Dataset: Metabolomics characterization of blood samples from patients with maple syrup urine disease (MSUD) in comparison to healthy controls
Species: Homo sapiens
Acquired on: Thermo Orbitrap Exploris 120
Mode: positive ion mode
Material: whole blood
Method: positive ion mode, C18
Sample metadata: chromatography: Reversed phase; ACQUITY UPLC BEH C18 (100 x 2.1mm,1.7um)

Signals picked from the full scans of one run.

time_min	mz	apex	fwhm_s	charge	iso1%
6.19	415.301	6.2e6	2	1	31
6.19	327.213	5.8e6	3	1	27
6.19	412.341	5.1e6	3	1	23
6.19	151.072	4.4e6	3	-	-
6.19	433.177	3.5e6	3	-	-
6.19	357.259	3.2e6	3	-	-
6.19	269.171	1.5e6	5	-	-
6.19	270.242	1.4e6	9	-	-
6.19	316.224	1.4e6	7	-	-
6.19	334.234	1.1e6	5	-	-
6.19	255.156	8.7e5	2	-	-
6.19	264.268	8.7e5	5	-	-
6.19	429.384	7.8e5	3	-	-
6.20	300.289	8.1e6	3	1	22
6.20	110.020	5.7e6	21	-	-
6.20	294.242	3.2e6	6	-	-
6.20	385.255	2.4e6	5	-	-
6.20	284.331	1.8e6	2	-	-
6.20	281.294	1.8e6	3	-	-
6.20	223.130	1.1e6	4	-	-
6.20	141.959	1.1e6	15	-	-
6.20	111.081	1.1e6	3	-	-
6.20	186.185	7.5e6	2	-	-
6.20	84.067	3.9e6	6	-	-
6.20	342.372	3.7e6	4	-	-
6.20	282.191	1.5e6	4	-	-
6.21	281.164	3.0e6	7	-	-
6.21	357.224	2.7e6	3	-	-
6.21	425.343	2.5e6	5	-	-
6.21	422.323	1.3e6	3	-	-
6.21	339.289	1.2e6	2	-	-
6.21	88.097	8.0e5	4	-	-
6.22	475.323	4.8e6	3	1	28
6.22	415.265	2.2e6	3	-	-
6.22	235.169	1.4e6	4	-	-
6.22	708.487	1.4e6	2	-	-
6.22	752.514	1.3e6	3	-	-
6.22	167.154	1.3e6	33	-	-
6.22	382.234	1.2e6	2	-	-
6.22	804.552	1.1e6	5	-	-
